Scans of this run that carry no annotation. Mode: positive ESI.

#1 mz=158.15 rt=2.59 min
#mass,abundance
97.0080,128
102.0917,275
106.9923,479
125.0026,535
158.1539,1000

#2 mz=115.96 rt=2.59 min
#mass,abundance
83.9938,56
84.0632,90
88.0763,135
90.9482,71
92.9484,317
92.9998,62
93.0371,1000

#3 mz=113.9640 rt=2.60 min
#mass,abundance
90.9482,1000
91.0015,45
91.0579,86
96.0811,50
108.9585,81
113.9639,581

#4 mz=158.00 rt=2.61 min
#mass,abundance
97.0080,337
102.0917,386
106.9923,926
111.9689,52
125.0027,1000

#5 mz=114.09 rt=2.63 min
#mass,abundance
90.9482,994
91.0579,72
96.0810,37
108.9585,68
114.0916,1000

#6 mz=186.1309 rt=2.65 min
#mass,abundance
93.0372,247
95.0165,124
107.0528,91
127.0935,53
130.1227,47
145.1042,321
162.9072,149
163.1148,1000

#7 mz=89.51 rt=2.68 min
#mass,abundance
87.0046,1000

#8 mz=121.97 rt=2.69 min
#mass,abundance
80.9456,971
98.9560,234
116.9664,1000

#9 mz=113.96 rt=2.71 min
#mass,abundance
90.9482,1000
91.0577,49
96.0815,50
108.9586,74
113.9639,548

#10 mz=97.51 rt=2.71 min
#mass,abundance
86.0069,1000
88.9529,45
90.9481,84

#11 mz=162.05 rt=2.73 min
#mass,abundance
92.0499,36
97.9598,47
115.9704,168
118.0655,96
120.0446,679
137.9864,31
138.9859,1000
144.0443,248
160.0517,41

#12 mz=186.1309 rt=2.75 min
#mass,abundance
89.0424,31
93.0371,240
95.0166,127
107.0527,117
127.0937,122
130.1228,52
145.1044,293
162.9069,133
163.1149,1000

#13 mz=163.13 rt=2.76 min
#mass,abundance
80.9456,193
89.0602,127
98.9559,56
107.0705,33
116.9664,192
139.9821,1000

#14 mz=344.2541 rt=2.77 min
#mass,abundance
86.0970,1000
129.1024,33
132.1019,47
185.1648,908
213.1598,127
231.1702,67
245.1858,74

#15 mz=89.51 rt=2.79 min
#mass,abundance
87.0045,1000

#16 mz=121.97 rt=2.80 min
#mass,abundance
80.9456,949
98.9560,235
105.0703,43
116.9664,1000
119.0017,42

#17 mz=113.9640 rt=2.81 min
#mass,abundance
90.9482,1000
91.0015,56
91.0578,38
96.0815,46
108.9587,73
113.9640,572

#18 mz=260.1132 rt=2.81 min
#mass,abundance
84.0449,209
84.0814,158
85.0652,115
86.0970,450
87.1002,42
100.0397,390
101.0235,261
102.0553,225
128.0344,394
129.1026,33
130.0500,1000
147.1140,43
148.0602,118
168.1018,589
196.0968,744
201.1251,31
201.9986,31
214.1071,287
242.1023,55
258.1440,30

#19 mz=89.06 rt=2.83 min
#mass,abundance
87.0045,1000
89.0603,48

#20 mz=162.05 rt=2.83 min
#mass,abundance
97.9597,57
115.9702,215
118.0654,67
120.0445,232
138.9859,1000
144.0443,108

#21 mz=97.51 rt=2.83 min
#mass,abundance
86.0071,1000
88.9531,56
90.9482,62

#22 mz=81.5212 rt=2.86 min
#mass,abundance
80.0582,49
81.0176,1000
81.0705,894

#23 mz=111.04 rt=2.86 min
#mass,abundance
83.0497,40
87.0046,111
88.0047,1000
91.0545,35
93.0704,134
97.0100,313

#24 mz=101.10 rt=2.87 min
#mass,abundance
83.0497,1000
89.0024,144
90.0012,95

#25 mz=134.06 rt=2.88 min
#mass,abundance
88.0398,22
91.0547,161
92.9009,44
95.0495,10
106.0655,315
107.0494,10
109.0650,16
115.9641,18
116.0497,154
123.9646,52
134.0601,1000

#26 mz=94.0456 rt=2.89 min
#mass,abundance
80.0350,280
80.9458,41
82.0143,1000

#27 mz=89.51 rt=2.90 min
#mass,abundance
87.0046,1000
87.5062,31

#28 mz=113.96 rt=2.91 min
#mass,abundance
90.9482,1000
91.0015,32
96.0811,38
108.9586,66
113.9639,579

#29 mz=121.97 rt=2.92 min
#mass,abundance
80.9456,947
98.9560,240
105.0704,40
116.9664,1000

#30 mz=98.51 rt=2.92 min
#mass,abundance
80.9456,56
81.0705,31
87.0046,1000
90.9482,79
96.0099,71

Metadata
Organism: Streptomyces albus
Mass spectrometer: Q Exactive
Preparation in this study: Grown on ISP2 agar 6 days; extracted with butanol or methanol; Q Exactive LC-MS/MS.
Time: 6 days
Medium: ISP2 agar
Extract: methanol
Strain: J1074
Title: Streptomyces albus J1074
MassIVE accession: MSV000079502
